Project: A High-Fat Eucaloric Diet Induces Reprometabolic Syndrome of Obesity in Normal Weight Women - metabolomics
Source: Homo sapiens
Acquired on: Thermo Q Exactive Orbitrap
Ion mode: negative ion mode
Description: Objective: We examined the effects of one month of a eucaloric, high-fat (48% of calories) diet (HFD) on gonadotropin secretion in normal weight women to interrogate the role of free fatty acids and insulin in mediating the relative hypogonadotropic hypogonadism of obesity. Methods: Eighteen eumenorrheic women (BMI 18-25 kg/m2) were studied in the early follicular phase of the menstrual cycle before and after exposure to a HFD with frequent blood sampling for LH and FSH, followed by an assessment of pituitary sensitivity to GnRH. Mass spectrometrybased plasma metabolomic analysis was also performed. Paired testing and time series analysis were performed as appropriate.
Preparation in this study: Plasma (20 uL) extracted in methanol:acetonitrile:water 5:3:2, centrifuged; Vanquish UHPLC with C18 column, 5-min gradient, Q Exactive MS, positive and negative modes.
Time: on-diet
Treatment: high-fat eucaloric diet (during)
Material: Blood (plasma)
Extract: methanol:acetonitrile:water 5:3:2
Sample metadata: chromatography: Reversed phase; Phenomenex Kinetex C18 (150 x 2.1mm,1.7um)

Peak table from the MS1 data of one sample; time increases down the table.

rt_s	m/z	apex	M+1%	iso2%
6	115.002	1.3e4	-	-
9	131.035	1.6e4	-	-
9	117.931	1.5e4	-	-
9	182.988	1.1e4	-	-
10	118.926	2.6e5	3	-
10	100.998	1.8e5	-	-
10	116.923	6.0e4	-	-
10	131.035	1.4e4	-	-
11	176.894	1.1e4	-	-
11	155.007	1.2e4	-	-
11	116.971	1.1e4	-	-
12	198.901	1.2e4	-	-
13	76.969	2.2e5	-	-
13	115.002	1.4e4	-	-
14	116.923	5.8e4	-	-
14	131.035	1.5e4	-	-
14	155.007	1.2e4	-	-
14	192.077	1.1e4	-	-
15	171.048	1.1e4	-	-
17	116.938	1.1e4	-	-
18	117.931	1.4e4	-	-
18	83.026	1.4e4	-	-
21	188.939	1.2e4	-	-
21	124.998	1.1e4	-	-
23	131.035	1.4e4	-	-
26	118.926	2.2e5	-	-
27	116.923	4.1e4	-	-
27	294.831	1.1e5	29	-
28	369.983	3.0e5	-	-
28	465.971	1.6e5	-	-
28	380.999	4.1e5	-	-
28	693.015	3.9e5	66	-
28	692.017	3.7e5	-	-
28	259.014	2.8e5	-	-
28	391.009	2.5e5	-	-
28	368.985	1.5e5	-	-
28	445.969	1.3e5	-	-
28	317.991	1.2e5	-	-
28	161.960	1.1e5	-	-
28	87.001	1.0e5	-	-
29	641.091	3.4e5	-	-
29	687.027	2.5e5	61	-
29	510.523	1.8e5	-	-
29	677.541	3.0e5	-	-
29	668.556	2.9e5	131	-
29	504.536	2.5e5	-	-
29	214.025	2.4e5	-	-
29	86.751	1.1e5	-	-
29	130.031	3.6e5	-	-
29	217.003	2.9e5	-	-
29	229.984	2.0e5	-	-
29	202.987	1.5e5	-	-
29	257.008	1.4e5	-	-
29	143.959	1.4e5	-	-
30	327.015	3.7e5	-	-
30	212.959	2.7e5	-	-
30	97.967	2.2e5	-	-
30	283.025	2.0e5	-	-
30	257.022	1.8e5	-	-
30	228.991	1.5e5	-	-
30	240.043	1.3e5	-	-
30	951.160	3.7e5	35	-
30	299.020	3.6e5	-	-
30	176.992	3.4e5	-	-
30	271.025	3.3e5	-	-
30	211.987	3.1e5	-	-
30	496.046	2.8e5	-	-
30	352.015	2.5e5	-	-
30	246.086	2.4e5	-	-
30	169.976	2.3e5	-	-
30	140.002	2.2e5	-	-
30	290.006	2.0e5	-	-
30	180.498	2.0e5	-	-
30	177.992	2.0e5	-	-
30	681.034	1.9e5	-	-
30	228.075	1.9e5	-	-
30	107.029	1.9e5	-	-
30	82.258	1.7e5	-	-
30	969.132	1.7e5	-	-
30	337.021	1.7e5	-	-
30	373.009	1.7e5	-	-
30	316.993	1.6e5	-	-
30	144.029	1.6e5	-	-
30	129.066	1.5e5	-	-
30	98.963	1.5e5	-	-
30	163.003	1.5e5	-	-
30	243.063	1.4e5	-	-
30	108.036	1.2e5	-	-
30	375.037	9.6e4	-	-
30	73.016	9.2e4	-	-
30	268.055	4.2e5	-	-
30	486.061	4.2e5	67	-
30	231.062	3.6e5	-	-
30	356.993	3.3e5	-	-
30	351.013	3.3e5	-	-
30	256.001	3.1e5	-	-
30	330.095	3.0e5	-	-
30	247.057	2.6e5	-	-
30	171.077	2.5e5	-	-
30	152.046	2.2e5	-	-
30	444.971	2.1e5	-	-
30	254.994	2.1e5	-	-
30	115.063	2.1e5	-	-
30	663.062	1.9e5	-	-
30	148.050	1.9e5	-	-
30	140.045	1.9e5	-	-
30	166.505	1.8e5	-	-
30	263.010	1.8e5	-	-
30	298.012	1.8e5	-	-
30	73.231	1.6e5	-	-
30	323.001	1.5e5	-	-
30	345.026	1.4e5	-	-
30	97.958	1.4e5	-	-
30	311.037	1.4e5	-	-
30	229.047	1.1e5	-	-
30	625.115	1.0e5	-	-
31	605.144	3.9e5	-	-
31	141.066	3.6e5	-	-
31	207.014	3.2e5	-	-
31	405.028	3.0e5	-	-
31	269.010	2.1e5	-	-
31	673.066	1.9e5	-	-
31	387.036	1.7e5	-	-
31	913.213	1.6e5	-	-
31	411.020	1.7e5	-	-
31	674.061	2.2e5	-	-
32	462.069	1.6e5	-	-
32	563.116	1.4e5	-	-
32	645.092	1.4e5	-	-
32	386.977	9.4e4	-	-
32	430.988	6.5e4	-	-
32	117.018	3.8e5	-	-
32	757.043	2.3e5	-	-
32	378.019	2.3e5	-	-
32	402.954	1.8e5	-	-
32	543.038	1.6e5	-	-
32	159.077	1.1e5	-	-
32	545.106	1.0e5	-	-
32	692.005	7.9e4	-	-
32	411.031	4.2e5	32	-
32	444.981	4.2e5	39	-
32	170.832	3.9e5	-	-
32	168.836	2.4e5	-	-
32	172.830	1.6e5	-	-
32	772.010	1.2e5	-	-
32	194.937	1.2e5	-	-
32	351.978	1.2e5	-	-
32	206.860	9.8e4	-	-
32	367.005	9.4e4	-	-
33	206.870	3.8e5	-	-
33	194.946	3.4e5	-	-
33	208.867	3.0e5	-	-
33	148.863	2.9e5	-	-
33	102.018	2.9e5	-	-
33	176.935	2.4e5	-	-
33	174.946	2.0e5	-	-
33	200.973	1.8e5	-	-
33	131.001	1.4e5	-	-
33	303.003	1.3e5	-	-
33	156.983	1.2e5	-	-
33	524.986	1.1e5	-	-
33	448.990	1.0e5	-	-
33	710.010	9.2e4	-	-
33	539.949	9.0e4	-	-
33	182.056	6.6e4	-	-
33	193.035	1.4e5	-	-
33	786.975	9.0e4	-	-
33	407.990	8.9e4	-	-
33	175.043	7.1e4	-	-
33	462.991	2.1e5	-	-
33	368.986	1.4e5	-	-
33	441.972	1.1e5	-	-
33	357.995	7.3e4	-	-
33	447.982	7.1e4	-	-
33	728.980	6.8e4	-	-
34	85.999	3.9e5	-	-
34	129.018	3.8e5	-	-
34	377.957	3.8e5	-	-
34	111.019	3.6e5	-	-
34	125.945	3.5e5	-	-
34	274.105	3.3e5	-	-
34	342.988	3.0e5	-	-
34	330.482	3.0e5	-	-
34	329.483	2.9e5	-	-
34	340.001	2.6e5	-	-
34	354.986	2.6e5	-	-
34	328.485	2.5e5	-	-
34	74.939	2.3e5	-	-
34	227.984	2.3e5	-	-
34	185.950	2.3e5	-	-
34	256.016	2.2e5	-	-
34	226.976	2.1e5	-	-
34	159.844	2.0e5	-	-
34	331.481	1.9e5	-	-
34	129.029	1.8e5	-	-
34	161.841	1.7e5	-	-
34	327.486	1.5e5	-	-
34	760.952	1.5e5	-	-
34	96.972	1.4e5	-	-
34	415.948	1.3e5	-	-
34	149.011	1.3e5	-	-
34	172.027	1.2e5	-	-
34	375.985	1.2e5	-	-
34	383.486	1.2e5	-	-
34	208.934	1.1e5	-	-
34	252.974	1.1e5	-	-
34	460.993	1.1e5	-	-
34	116.003	1.0e5	-	-
34	180.859	9.7e4	-	-
34	690.003	9.6e4	-	-
34	463.988	9.6e4	-	-
34	466.984	9.3e4	-	-
34	515.993	9.2e4	-	-
34	411.984	9.0e4	-	-
34	434.973	8.7e4	-	-
34	190.038	8.7e4	-	-
34	726.973	8.6e4	72	-
34	517.990	8.2e4	-	-
34	118.000	7.8e4	-	-
34	366.008	7.3e4	-	-
34	170.056	6.5e4	-	-
34	142.025	5.3e4	-	-
34	303.980	4.1e5	-	-
34	250.976	4.0e5	-	-
34	246.982	3.9e5	-	-
34	82.970	3.6e5	-	-
34	123.948	3.6e5	-	-
34	300.005	3.4e5	-	-
34	217.083	2.6e5	-	-
34	164.835	2.5e5	-	-
34	356.983	2.5e5	-	-
34	299.986	2.4e5	-	-
34	355.985	2.4e5	-	-
34	106.921	2.2e5	-	-
34	290.993	2.1e5	-	-
34	108.918	2.1e5	-	-
34	176.836	2.0e5	-	-
34	191.055	1.9e5	-	-
34	209.030	1.9e5	-	-
34	151.873	1.9e5	-	-
34	91.965	1.7e5	-	-
34	305.977	1.6e5	-	-
34	190.892	1.6e5	-	-
34	149.045	1.6e5	-	-
34	96.921	1.6e5	-	-
34	409.986	1.6e5	-	-
34	156.924	1.5e5	-	-
34	432.976	1.5e5	-	-
34	201.802	1.4e5	-	-
34	464.987	1.4e5	-	-
34	167.997	1.4e5	-	-
34	192.889	1.3e5	-	-
34	124.990	1.2e5	-	-
34	369.984	1.1e5	-	-
34	110.916	1.1e5	-	-
34	487.976	1.0e5	-	-
34	196.894	9.7e4	-	-
34	175.839	9.7e4	-	-
34	158.938	9.7e4	-	-
34	152.001	9.6e4	-	-
34	224.007	9.2e4	-	-
34	417.947	9.2e4	-	-
34	485.979	8.6e4	-	-
34	302.982	8.5e4	-	-
34	177.859	7.8e4	-	-
34	295.005	7.7e4	-	-
34	408.988	7.7e4	-	-
34	154.918	7.4e4	-	-
34	158.846	7.4e4	-	-
34	178.858	7.4e4	-	-
34	488.494	6.6e4	-	-
34	91.989	6.4e4	-	-
34	176.858	5.8e4	-	-
34	162.040	5.5e4	-	-
34	182.031	2.7e5	-	-
34	286.026	2.7e5	-	-
34	160.061	1.8e5	-	-
34	165.040	1.7e5	-	-
34	171.040	1.2e5	-	-
34	173.842	9.0e4	-	-
34	189.040	8.8e4	-	-
34	168.831	8.5e4	-	-
34	198.934	7.9e4	-	-
34	222.010	7.8e4	-	-
34	174.860	7.7e4	-	-
35	195.051	3.7e5	-	-
35	200.931	1.3e5	-	-
35	322.002	8.9e4	-	-
35	184.012	5.3e4	-	-
35	154.868	3.7e5	-	-
35	204.994	3.0e5	-	-
35	157.862	2.9e5	-	-
35	91.002	2.8e5	-	-
35	724.975	2.6e5	-	-
35	130.050	2.5e5	-	-
35	156.865	2.4e5	-	-
35	125.000	1.8e5	-	-
35	181.000	1.3e5	-	-
35	463.954	1.3e5	-	-
35	139.025	1.1e5	-	-
35	96.019	9.8e4	-	-
35	176.981	8.9e4	-	-
35	366.986	8.4e4	-	-
35	210.931	8.3e4	-	-
35	762.949	7.5e4	-	-
35	379.024	7.1e4	-	-
35	127.039	6.7e4	-	-
35	166.061	6.6e4	-	-
35	255.233	4.9e4	-	-
35	266.947	4.2e5	-	-
35	548.001	4.0e5	-	-
35	199.010	3.2e5	-	-
35	125.034	3.2e5	-	-
35	165.837	2.9e5	-	-
35	163.839	2.8e5	-	-
35	206.032	2.8e5	-	-
35	105.018	2.7e5	-	-
35	112.998	2.5e5	-	-
35	139.870	2.3e5	-	-
35	124.014	2.3e5	-	-
35	264.998	2.1e5	-	-
35	688.998	1.9e5	-	-
35	187.041	1.8e5	-	-
35	244.968	1.4e5	-	-
35	134.035	1.4e5	-	-
35	173.962	1.4e5	-	-
35	403.951	1.4e5	-	-
35	217.003	1.3e5	-	-
35	90.018	1.2e5	-	-
35	121.040	1.2e5	-	-
35	112.014	1.2e5	-	-
35	123.055	1.1e5	-	-
35	138.030	1.1e5	-	-
35	139.001	1.1e5	-	-
35	443.921	1.0e5	-	-
35	184.944	9.8e4	-	-
35	121.013	9.6e4	-	-
35	126.030	9.4e4	-	-
35	189.988	9.0e4	-	-
35	152.936	8.6e4	-	-
35	189.087	8.4e4	-	-
35	343.047	8.3e4	-	-
35	120.055	7.0e4	-	-
35	132.056	5.7e4	-	-
35	150.030	4.9e4	-	-
36	150.889	4.0e5	-	-
36	136.051	3.9e5	-	-
36	201.025	3.8e5	-	-
36	69.008	3.7e5	-	-
36	127.000	3.6e5	-	-
36	146.982	3.2e5	-	-
36	122.035	3.2e5	-	-
36	95.024	3.2e5	-	-
36	84.008	3.1e5	-	-
36	99.924	2.9e5	-	-
36	114.018	2.9e5	-	-
36	254.991	2.9e5	-	-
36	107.024	2.8e5	-	-
36	98.965	2.7e5	-	-
36	108.019	2.7e5	-	-
36	110.035	2.4e5	-	-
36	187.009	2.0e5	-	-
36	118.898	1.9e5	-	-
36	165.004	1.9e5	-	-
36	96.008	1.6e5	-	-
36	128.045	1.6e5	-	-
36	234.976	1.6e5	-	-
36	172.946	1.6e5	-	-
36	143.045	1.5e5	-	-
36	100.003	1.3e5	-	-
36	110.023	1.2e5	-	-
36	101.034	1.1e5	-	-
36	138.889	1.1e5	-	-
36	152.886	1.1e5	-	-
36	169.952	1.1e5	-	-
36	235.974	1.1e5	-	-
36	142.050	1.0e5	-	-
36	127.014	1.0e5	-	-
36	236.971	9.6e4	-	-
36	213.880	9.5e4	-	-
36	157.011	9.4e4	-	-
36	215.936	8.6e4	-	-
36	164.046	7.7e4	-	-
36	118.040	7.1e4	-	-
36	171.051	6.9e4	-	-
36	150.066	6.8e4	-	-
36	65.997	6.1e4	-	-
36	267.967	6.0e4	-	-
36	138.066	5.6e4	-	-
36	151.050	5.2e4	-	-
36	178.062	4.9e4	-	-
36	84.019	4.9e4	-	-
36	94.028	4.7e4	-	-
36	114.030	3.9e4	-	-
36	321.967	3.6e5	-	-
36	135.970	3.4e5	-	-
36	73.028	2.4e5	-	-
36	181.036	2.4e5	-	-
36	220.028	2.4e5	-	-
36	181.050	2.2e5	-	-
